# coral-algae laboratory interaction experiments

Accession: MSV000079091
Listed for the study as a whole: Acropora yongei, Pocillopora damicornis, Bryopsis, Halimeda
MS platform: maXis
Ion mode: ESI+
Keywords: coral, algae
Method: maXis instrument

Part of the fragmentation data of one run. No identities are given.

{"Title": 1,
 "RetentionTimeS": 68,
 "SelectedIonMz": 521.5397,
 "mz": [507.499,501.026,498.494,489.473,488.995,481.506,480.969,480.493,465.388,464.046,452.496,451.492,451.443,442.985,442.489,425.481,424.497,418.794,398.813,396.280,395.988,392.860,386.965,377.990,357.872,349.891,342.835,342.389],
 "y": [41,51,100,38,42,51,68,66,49,40,41,42,44,60,79,40,63,40,40,50,39,49,41,39,44,53,60,40]}

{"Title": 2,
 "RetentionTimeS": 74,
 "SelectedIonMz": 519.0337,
 "mz": [507.490,498.504,490.318,488.497,484.831,480.487,479.770,461.479,459.845,451.501,442.808,442.485,434.314,432.916,420.834,417.172,415.869,407.483,402.781,402.302,400.860,395.482,379.842,378.848,377.464,371.148,242.003,134.990],
 "y": [40,51,39,43,39,100,52,38,40,83,43,40,40,40,47,35,44,40,49,42,36,62,53,38,34,39,40,36]}

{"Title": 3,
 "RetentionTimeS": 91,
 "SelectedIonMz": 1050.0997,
 "mz": [1018.590,1007.989,1005.931,974.899,944.120,944.065,943.997,932.087,922.099,921.085,911.168,905.595,901.072,891.281,887.569,867.902,863.059,845.134,824.826,823.576,792.757,770.066,694.286,644.311,431.827,274.957,132.928,129.053],
 "y": [15,17,15,33,21,17,22,22,37,33,27,17,22,30,17,34,38,23,29,36,28,21,18,21,23,30,27,100]}

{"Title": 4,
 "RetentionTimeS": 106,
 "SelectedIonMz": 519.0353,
 "mz": [508.019,499.869,498.487,494.863,489.487,480.475,475.001,457.795,454.154,452.811,451.988,451.819,451.491,447.006,446.867,441.792,436.094,424.478,422.823,421.824,408.831,402.323,397.464,395.486,374.837,366.863,354.865,328.376],
 "y": [31,39,100,30,30,36,34,52,30,60,34,44,36,37,31,31,31,65,31,29,30,31,29,32,32,33,32,31]}

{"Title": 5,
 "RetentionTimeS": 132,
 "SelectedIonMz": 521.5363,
 "mz": [507.484,498.981,498.586,498.492,480.481,473.819,463.006,451.490,450.312,445.788,442.992,442.523,442.488,438.093,433.499,429.460,424.985,424.481,411.168,410.844,395.481,382.301,381.190,380.038,378.841,368.820,364.321,330.169],
 "y": [92,100,54,73,94,49,46,90,47,47,47,50,56,47,45,57,46,73,56,52,84,50,56,48,50,48,48,47]}

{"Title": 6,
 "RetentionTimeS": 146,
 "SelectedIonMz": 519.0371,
 "mz": [509.974,508.498,507.495,500.789,498.891,498.497,489.526,480.974,480.484,460.146,456.759,452.992,451.510,445.480,442.982,439.835,434.827,433.966,432.807,431.484,424.480,421.507,416.818,415.184,387.292,378.244,377.460,358.898],
 "y": [44,47,50,44,50,100,60,46,79,50,50,46,49,56,51,48,53,48,44,51,44,44,59,56,50,49,87,71]}

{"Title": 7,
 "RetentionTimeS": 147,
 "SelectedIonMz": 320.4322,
 "mz": [290.899,282.876,276.903,269.921,261.928,258.932,255.870,252.873,251.919,248.937,245.874,244.941,242.902,230.930,229.919,229.877,222.896,222.863,215.896,214.895,209.894,207.888,205.884,203.906,194.243,187.909,158.920,157.934],
 "y": [45,27,47,33,32,27,35,27,33,29,100,31,58,27,27,28,32,30,57,28,33,29,26,69,28,37,29,30]}

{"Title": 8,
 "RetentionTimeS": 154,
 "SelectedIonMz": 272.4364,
 "mz": [260.916,255.021,252.889,244.930,236.906,234.955,234.896,233.894,232.932,227.904,225.889,224.922,222.923,220.005,215.882,212.918,203.911,195.913,194.908,192.927,186.937,183.951,182.936,171.946,158.927,156.881,155.138,122.944],
 "y": [81,36,35,34,43,48,48,43,63,42,35,36,41,37,40,66,100,36,72,35,33,37,36,40,35,55,42,35]}

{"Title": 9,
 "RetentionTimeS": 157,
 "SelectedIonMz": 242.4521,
 "mz": [239.945,226.969,226.923,221.926,214.922,212.913,208.922,207.993,206.931,204.935,203.914,199.926,194.907,193.953,192.946,185.903,181.907,176.899,173.931,172.912,160.901,159.904,158.995,157.929,156.943,140.957,138.962,137.963],
 "y": [40,43,58,100,40,46,40,36,50,41,100,38,47,40,39,91,38,40,46,38,35,36,44,45,48,36,35,50]}

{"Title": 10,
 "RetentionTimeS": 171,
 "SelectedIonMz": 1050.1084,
 "mz": [1006.944,955.986,947.265,945.051,944.055,943.978,943.499,934.543,922.004,908.591,907.788,881.085,868.572,854.729,791.612,533.827,475.200,469.346,134.040,132.903,129.053,112.902,109.958],
 "y": [15,30,23,17,25,23,18,23,12,28,11,27,14,7,25,32,7,23,13,21,100,31,24]}

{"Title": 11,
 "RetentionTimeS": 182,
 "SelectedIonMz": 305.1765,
 "mz": [263.930,260.922,259.937,258.897,253.896,251.915,248.956,246.877,245.897,241.002,237.885,236.913,235.895,234.921,227.881,225.889,224.893,224.869,215.902,208.948,201.066,194.910,184.907,159.113,141.053,134.944,126.959,110.080],
 "y": [40,27,34,34,26,28,32,29,34,36,49,28,26,34,100,28,29,35,36,30,29,27,34,30,30,29,30,36]}

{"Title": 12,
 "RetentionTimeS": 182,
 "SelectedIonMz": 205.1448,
 "mz": [202.905,184.993,184.970,182.928,174.992,173.932,166.956,165.946,164.927,163.082,161.098,160.055,159.095,155.974,154.965,151.943,148.951,146.961,146.920,142.920,140.985,138.965,137.965,136.951,120.957,117.945,97.995,84.964],
 "y": [39,41,84,49,43,46,85,48,78,38,39,43,46,55,44,50,38,52,85,44,50,100,41,49,77,47,44,42]}

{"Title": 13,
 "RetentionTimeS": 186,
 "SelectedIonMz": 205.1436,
 "mz": [198.921,183.956,182.090,180.932,179.942,174.955,173.933,166.965,165.941,156.973,156.945,154.990,151.958,147.917,145.099,141.049,138.965,138.932,133.955,130.939,124.967,120.952,120.934,118.942,116.936,106.943,104.958,52.044],
 "y": [28,40,29,28,27,34,31,43,32,71,38,25,29,35,31,29,32,66,24,33,29,100,28,34,34,33,45,27]}

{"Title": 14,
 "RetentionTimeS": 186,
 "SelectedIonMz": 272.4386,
 "mz": [270.934,260.912,252.912,242.907,234.948,232.922,230.923,229.073,226.934,225.898,224.895,221.920,216.942,215.887,214.929,212.926,208.015,204.916,204.893,203.919,198.926,183.916,176.946,166.982,158.932,148.052,145.909,138.115],
 "y": [44,82,50,52,100,69,55,51,51,48,90,83,56,45,57,44,50,46,48,48,91,44,41,41,44,44,52,53]}

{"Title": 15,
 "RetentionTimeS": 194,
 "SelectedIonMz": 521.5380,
 "mz": [507.510,507.467,498.491,484.825,482.780,481.483,480.987,480.470,476.996,451.494,442.487,438.796,437.785,433.480,426.843,424.475,416.827,412.798,400.355,395.991,395.484,390.299,388.866,387.085,333.203,321.131,284.158,175.123],
 "y": [27,16,76,18,17,16,21,36,20,30,100,17,18,58,16,57,18,18,18,27,28,21,20,19,22,22,22,19]}

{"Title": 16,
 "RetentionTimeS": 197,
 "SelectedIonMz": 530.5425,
 "mz": [528.264,519.555,519.011,509.996,500.482,498.500,492.840,489.988,474.829,474.816,465.301,454.993,449.813,443.492,442.962,435.155,432.361,431.154,420.834,417.326,416.969,385.229,356.740,345.202,332.028,300.848,258.142,244.164],
 "y": [40,40,44,86,41,100,58,42,49,51,49,46,41,41,45,41,40,47,41,41,43,72,40,41,51,39,43,41]}

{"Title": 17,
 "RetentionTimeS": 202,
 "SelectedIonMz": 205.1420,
 "mz": [200.947,193.944,192.943,184.974,180.037,174.978,166.928,165.946,165.005,156.979,156.956,152.920,148.953,148.932,146.915,138.958,132.940,128.032,125.935,124.913,120.956,116.940,115.056,114.930,106.986,102.965,98.940,97.957],
 "y": [40,50,51,32,36,33,40,45,38,64,40,37,23,53,38,67,33,22,34,32,100,41,31,57,32,30,29,43]}

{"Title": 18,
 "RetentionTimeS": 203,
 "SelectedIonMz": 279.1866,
 "mz": [258.899,257.931,253.937,249.904,248.940,244.932,243.993,235.950,218.943,217.945,216.947,213.879,206.884,205.878,200.940,200.924,198.959,194.907,184.942,183.910,180.951,174.894,166.903,152.141,137.937,134.943,120.075,116.929],
 "y": [44,40,35,44,38,36,37,56,34,64,37,38,34,34,72,77,38,49,38,46,35,34,33,33,33,100,47,54]}

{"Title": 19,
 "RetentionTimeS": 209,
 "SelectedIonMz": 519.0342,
 "mz": [517.336,498.494,493.604,490.275,489.994,489.479,480.986,480.468,455.316,451.488,447.801,442.485,440.800,437.998,426.154,424.481,415.824,407.853,386.839,384.317,376.874,368.144,359.883,346.918,312.206,201.128,154.972,130.108],
 "y": [18,100,19,24,21,46,20,31,19,32,19,36,18,23,18,19,19,18,18,24,19,18,20,21,19,18,24,25]}

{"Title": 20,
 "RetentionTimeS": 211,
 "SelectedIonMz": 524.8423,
 "mz": [510.855,465.293,455.821,451.975,451.097,447.825,444.806,436.783,433.950,427.842,426.318,426.158,425.973,420.676,412.844,410.854,410.797,382.856,381.275,380.848,371.191,334.853,329.978,325.138,169.065,129.108,100.960,99.033],
 "y": [55,57,62,70,78,64,94,69,60,68,64,63,63,59,54,62,55,60,56,63,56,70,64,56,56,100,68,61]}

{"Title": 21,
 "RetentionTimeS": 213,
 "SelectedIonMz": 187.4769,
 "mz": [179.022,178.961,168.925,158.975,156.981,156.948,155.964,151.089,146.927,144.967,144.938,141.954,130.010,128.940,122.967,122.937,120.947,118.920,117.014,116.973,116.948,116.933,115.974,114.952,110.958,107.959,104.954,98.960],
 "y": [50,41,35,48,36,46,53,36,36,99,37,45,52,44,42,45,39,37,37,53,51,83,100,50,50,60,39,59]}

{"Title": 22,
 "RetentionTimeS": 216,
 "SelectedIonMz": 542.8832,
 "mz": [498.510,498.477,482.850,480.494,465.473,464.912,453.503,442.492,435.774,433.488,430.920,428.866,424.475,421.263,416.073,412.859,412.189,410.842,397.857,392.832,392.045,376.990,369.828,331.004,310.224,299.212,261.125,150.968],
 "y": [30,29,28,30,30,27,34,64,34,30,31,33,81,26,28,41,29,35,100,48,27,27,27,26,27,26,28,46]}

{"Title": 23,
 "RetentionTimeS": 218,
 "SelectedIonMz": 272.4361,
 "mz": [270.923,267.885,260.915,252.974,251.899,242.907,242.065,241.885,239.938,236.924,235.958,234.902,228.947,227.916,226.935,220.967,216.942,214.914,198.930,195.926,194.916,190.147,182.943,170.926,168.915,164.920,156.968,141.971],
 "y": [28,27,30,28,30,28,27,26,27,26,26,29,35,27,32,28,33,100,89,30,33,34,30,30,28,30,26,26]}

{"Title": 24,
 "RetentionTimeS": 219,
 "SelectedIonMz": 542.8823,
 "mz": [454.862,453.996,451.995,447.871,442.517,442.479,434.828,433.476,432.824,430.849,428.856,424.970,424.495,410.848,397.484,395.485,394.837,392.830,390.794,387.977,386.979,386.838,386.475,384.819,358.989,340.985,261.070,211.155],
 "y": [44,53,58,48,53,69,44,69,49,46,93,58,46,55,49,100,43,45,46,51,66,86,70,53,46,44,50,44]}

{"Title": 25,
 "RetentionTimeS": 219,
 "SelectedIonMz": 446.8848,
 "mz": [422.700,410.832,405.191,400.884,399.977,386.826,381.356,379.688,378.844,369.843,367.835,357.894,351.882,351.394,350.876,337.086,336.904,332.867,329.876,312.880,310.809,303.880,303.845,289.271,264.134,171.152,159.076,129.112],
 "y": [41,53,50,38,42,40,47,42,42,44,42,46,43,44,56,40,46,66,100,46,57,40,39,48,47,42,43,48]}

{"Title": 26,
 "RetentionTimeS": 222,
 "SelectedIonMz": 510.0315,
 "mz": [493.152,492.833,489.474,486.909,474.855,457.793,454.482,448.382,446.859,439.843,415.927,411.781,404.863,397.277,395.917,374.135,368.183,328.877,327.181,307.841,290.921,284.196,275.202,239.173,213.098,198.139,144.121,102.049],
 "y": [26,29,28,31,35,31,24,26,28,24,31,29,24,52,27,28,25,24,24,28,30,100,26,29,23,32,24,27]}

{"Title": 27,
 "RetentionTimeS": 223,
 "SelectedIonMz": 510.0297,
 "mz": [482.959,479.440,474.829,470.479,458.840,457.831,442.469,437.789,431.497,431.464,430.831,428.908,424.301,399.695,397.280,386.866,372.866,353.316,316.902,284.197,263.150,236.114,232.102,229.158,180.102,171.111,143.115,116.075],
 "y": [29,29,31,25,29,32,25,31,33,30,29,30,36,34,45,37,29,27,29,100,30,31,29,49,33,47,74,29]}

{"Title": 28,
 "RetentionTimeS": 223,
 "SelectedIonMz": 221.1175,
 "mz": [218.933,209.931,202.000,200.948,199.931,195.915,190.979,183.894,178.935,173.925,167.918,159.874,156.970,153.058,152.953,140.952,135.944,134.948,128.983,125.980,124.004,120.950,116.933,116.844,115.965,101.947,97.999,84.960],
 "y": [39,58,42,36,48,41,39,41,53,44,50,56,35,54,40,35,43,100,45,39,37,47,79,40,41,38,38,41]}

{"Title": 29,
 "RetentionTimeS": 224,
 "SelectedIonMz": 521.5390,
 "mz": [507.484,506.241,499.999,499.509,498.999,498.665,498.567,498.494,489.489,482.989,480.475,463.921,463.292,457.822,453.996,451.999,451.489,446.879,442.988,442.485,442.172,433.484,432.458,424.974,424.466,395.487,197.116,127.031],
 "y": [35,19,16,16,33,18,15,100,39,18,47,18,15,17,17,16,20,17,17,93,19,25,17,19,63,22,16,23]}

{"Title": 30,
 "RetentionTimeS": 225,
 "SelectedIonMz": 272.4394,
 "mz": [260.922,238.994,234.955,233.901,230.938,224.898,223.986,222.943,216.934,215.880,214.910,213.943,204.921,198.934,197.901,195.901,195.078,194.909,191.956,186.074,185.904,175.971,174.888,173.928,170.939,158.932,140.931,119.057],
 "y": [77,37,78,45,35,42,40,39,53,35,35,38,35,100,34,37,39,35,53,42,38,40,35,45,40,37,37,38]}

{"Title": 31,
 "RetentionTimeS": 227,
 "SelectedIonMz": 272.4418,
 "mz": [268.866,266.933,260.942,252.930,248.069,235.174,234.953,231.938,230.923,224.913,216.942,214.926,213.914,212.950,198.931,197.890,186.924,185.927,185.904,184.936,177.926,176.983,174.896,160.977,158.925,140.921,118.921,97.987],
 "y": [34,40,37,36,36,34,93,41,40,36,100,38,47,36,77,38,35,37,48,43,36,35,35,34,39,56,34,38]}

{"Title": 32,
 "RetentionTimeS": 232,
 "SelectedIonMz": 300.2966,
 "mz": [284.939,282.919,276.862,263.734,263.023,260.948,255.927,253.918,250.898,245.100,241.916,238.913,235.067,235.015,233.913,226.915,224.907,222.922,216.902,212.922,209.897,209.145,191.903,189.052,181.005,140.142,125.082,103.050],
 "y": [47,41,37,99,43,38,47,37,44,39,37,43,37,38,41,46,46,38,39,100,40,52,36,42,42,61,38,38]}

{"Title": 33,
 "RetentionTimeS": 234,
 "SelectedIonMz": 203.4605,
 "mz": [185.973,184.974,182.938,174.966,173.929,173.135,171.931,170.970,166.959,164.977,162.938,156.969,155.966,155.922,152.956,148.083,146.911,141.962,138.964,138.934,134.947,133.918,130.079,126.953,126.020,120.949,107.992,101.955],
 "y": [46,38,40,37,42,37,38,36,100,44,37,35,36,35,51,41,38,47,42,36,45,36,44,38,49,37,34,39]}

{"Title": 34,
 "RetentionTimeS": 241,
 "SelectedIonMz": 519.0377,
 "mz": [510.697,507.496,498.994,498.489,480.490,467.805,452.474,451.990,451.488,448.945,442.812,442.492,434.488,433.488,426.478,425.337,424.482,423.187,416.790,409.432,395.478,392.817,381.892,366.982,357.304,349.722,215.137,185.167],
 "y": [33,42,39,96,49,38,36,36,37,48,66,69,34,100,36,41,34,35,42,42,35,42,44,38,48,38,34,37]}

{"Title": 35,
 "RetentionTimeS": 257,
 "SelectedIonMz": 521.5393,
 "mz": [510.478,508.004,498.665,498.567,498.491,489.478,482.468,480.991,480.486,467.160,464.439,460.805,451.495,442.487,438.844,434.496,433.987,433.475,429.854,424.473,396.838,386.474,377.970,377.465,372.962,351.372,340.900,261.076],
 "y": [27,42,44,26,90,39,26,26,36,31,31,27,58,100,27,27,40,26,39,46,35,43,30,26,37,29,30,26]}

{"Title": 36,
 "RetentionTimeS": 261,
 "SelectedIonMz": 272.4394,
 "mz": [262.914,251.910,239.938,234.952,232.928,226.925,225.899,224.892,221.938,216.945,216.035,215.951,215.884,214.914,208.919,205.001,200.973,199.906,198.927,189.808,188.979,186.919,185.919,158.925,140.959,140.922,123.080,57.954],
 "y": [23,26,23,53,20,36,23,20,27,100,22,30,21,57,25,27,23,21,26,24,29,22,24,62,21,23,20,30]}

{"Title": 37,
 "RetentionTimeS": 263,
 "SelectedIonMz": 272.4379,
 "mz": [261.914,252.918,244.953,244.910,234.955,231.944,230.925,224.899,224.891,223.939,216.940,214.917,211.911,208.885,198.927,195.932,194.910,185.139,184.909,183.954,181.931,176.901,174.847,170.930,166.998,157.103,140.919,127.042],
 "y": [28,28,30,27,73,33,30,57,44,28,100,31,34,39,51,30,56,27,33,27,32,30,33,31,28,28,48,27]}

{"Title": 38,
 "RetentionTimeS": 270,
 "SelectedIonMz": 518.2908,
 "mz": [516.278,474.269,457.307,440.780,439.146,428.895,424.485,423.371,420.357,410.812,403.798,401.832,398.864,397.967,380.855,377.459,377.348,369.850,365.379,354.318,351.379,337.842,290.131,256.035,202.067,170.970,158.076,141.041],
 "y": [64,97,60,61,80,69,61,65,78,65,79,71,69,70,65,59,59,70,69,78,56,75,59,72,100,57,67,56]}

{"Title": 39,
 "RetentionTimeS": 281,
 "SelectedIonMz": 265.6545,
 "mz": [263.936,253.920,250.920,242.031,237.061,235.118,234.920,233.964,231.096,230.933,227.889,226.932,205.103,203.076,202.066,198.822,194.919,188.080,185.921,185.093,183.027,161.959,152.910,149.928,147.119,133.065,131.080,127.049],
 "y": [30,30,33,35,37,37,32,35,33,100,35,32,33,35,61,34,39,37,30,32,33,33,36,37,35,36,35,30]}

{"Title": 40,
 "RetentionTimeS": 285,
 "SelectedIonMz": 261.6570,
 "mz": [244.136,240.916,235.149,234.955,234.114,226.923,218.949,217.931,212.967,212.921,202.933,200.927,197.896,195.901,183.913,182.906,173.033,172.048,162.935,158.064,143.997,141.045,134.946,134.174,133.978,113.987,106.961,97.064],
 "y": [39,48,42,36,37,64,39,41,41,38,36,100,37,36,34,36,34,42,36,36,34,34,39,38,46,41,37,41]}

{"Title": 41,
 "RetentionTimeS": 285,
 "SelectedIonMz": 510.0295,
 "mz": [508.250,474.253,471.985,454.253,449.333,448.823,447.064,443.473,442.490,439.726,438.921,434.874,426.806,416.985,412.845,407.804,398.055,394.827,387.993,384.800,384.375,382.817,339.101,327.897,258.762,258.082,197.122,146.987],
 "y": [67,58,62,57,57,100,58,58,58,57,64,67,58,56,86,58,82,64,62,65,67,57,57,57,71,58,67,58]}

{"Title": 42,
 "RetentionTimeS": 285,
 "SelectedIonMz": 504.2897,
 "mz": [487.246,486.242,486.009,466.726,463.506,457.839,446.085,436.800,428.850,423.842,408.825,396.854,396.062,395.659,393.420,341.022,326.081,322.840,320.879,314.842,283.214,272.888,227.200,179.009,170.095,168.081,119.062,114.075],
 "y": [74,100,74,56,56,56,54,54,75,56,54,65,60,63,76,55,63,72,81,56,59,68,59,68,61,63,86,71]}

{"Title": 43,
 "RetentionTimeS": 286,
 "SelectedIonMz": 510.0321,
 "mz": [499.122,498.993,488.839,475.334,474.818,453.298,446.859,440.816,437.518,436.014,435.176,432.464,431.819,424.828,420.153,410.823,408.290,392.822,380.196,376.900,372.325,371.895,346.843,324.969,305.219,283.076,207.084,145.103],
 "y": [68,67,75,85,100,85,96,73,73,75,67,60,69,60,72,100,72,67,68,61,92,95,60,63,67,69,67,68]}

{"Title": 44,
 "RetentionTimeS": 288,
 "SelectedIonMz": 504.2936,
 "mz": [501.259,487.246,486.241,483.229,469.263,468.252,444.831,411.074,404.774,402.154,400.326,397.848,390.330,381.394,357.044,354.329,353.832,353.802,332.876,330.150,311.871,292.921,285.849,266.959,255.129,250.119,237.086,127.032],
 "y": [49,52,100,47,76,47,58,47,54,46,46,47,48,60,48,54,65,49,51,46,48,45,56,47,58,64,54,45]}

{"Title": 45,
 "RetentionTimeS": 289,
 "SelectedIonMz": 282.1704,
 "mz": [278.290,264.150,260.987,260.928,260.765,245.119,243.915,242.897,240.127,233.903,229.739,228.217,225.891,220.920,215.899,208.170,202.920,199.909,197.119,167.981,166.936,159.122,107.081,105.066],
 "y": [43,37,42,100,52,48,40,63,49,39,40,41,39,49,38,49,43,39,42,38,44,37,40,38]}

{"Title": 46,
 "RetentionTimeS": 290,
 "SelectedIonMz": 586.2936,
 "mz": [551.233,550.236,550.230,548.211,541.202,537.992,533.249,533.211,532.227,530.249,529.208,497.277,490.310,456.331,456.261,455.155,428.854,428.805,427.846,388.126,371.827,368.087,337.255,328.863,320.256,254.168,203.061,132.098],
 "y": [68,96,100,44,46,48,69,75,97,63,62,54,45,54,49,44,62,46,43,47,44,46,47,46,46,43,47,47]}

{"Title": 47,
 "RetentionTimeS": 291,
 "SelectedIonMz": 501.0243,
 "mz": [481.265,477.014,474.910,449.422,441.947,439.655,438.538,414.177,413.825,399.826,397.825,396.842,389.090,380.825,379.840,362.857,358.067,351.372,347.118,345.217,342.864,338.029,320.879,300.845,290.992,259.076,187.119,115.108],
 "y": [69,69,82,81,72,72,78,76,79,84,81,100,75,72,76,91,73,69,81,84,70,79,72,78,67,73,70,88]}

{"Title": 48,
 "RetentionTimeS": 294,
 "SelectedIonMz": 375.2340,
 "mz": [360.377,355.884,347.868,346.878,338.866,336.877,333.886,330.888,328.869,319.868,319.054,318.878,316.866,314.880,300.855,282.174,254.872,237.978,236.906,205.200,198.963,195.028,193.034,178.050,157.113,147.030,116.928,110.033],
 "y": [32,71,27,38,33,100,28,30,29,38,29,40,48,33,31,40,27,36,28,29,28,27,28,27,27,34,27,28]}

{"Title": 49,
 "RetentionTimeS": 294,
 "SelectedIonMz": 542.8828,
 "mz": [509.993,508.023,507.509,500.020,498.982,498.556,498.495,489.486,480.970,480.487,459.803,457.142,456.143,453.527,451.487,436.854,434.028,432.476,428.857,424.483,411.401,402.656,395.480,394.148,372.981,356.147,329.981,242.057],
 "y": [14,12,25,15,17,18,100,48,22,59,12,12,12,15,17,13,15,16,16,24,12,13,13,13,12,14,13,14]}

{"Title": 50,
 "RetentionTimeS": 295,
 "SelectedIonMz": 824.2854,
 "mz": [800.355,787.254,766.809,754.641,741.688,714.655,713.311,703.954,698.920,698.673,691.179,676.750,654.006,651.330,636.703,605.652,604.234,598.705,536.305,506.129,459.917,368.247,364.126,243.069,242.061,202.065,170.074,157.036],
 "y": [23,26,19,19,27,34,22,31,21,23,28,18,22,18,24,22,21,20,21,23,20,25,22,28,100,28,27,24]}

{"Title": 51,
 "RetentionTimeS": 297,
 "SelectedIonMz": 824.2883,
 "mz": [822.247,807.780,789.631,767.894,767.646,730.162,728.337,705.638,700.177,697.969,683.706,665.209,663.743,650.117,644.740,620.746,615.250,602.529,594.790,365.170,364.145,252.150,244.061,243.062,242.061,218.001,187.073,141.049],
 "y": [28,45,34,37,29,28,30,30,31,33,30,39,38,36,35,33,36,45,28,39,37,36,59,55,100,34,31,31]}
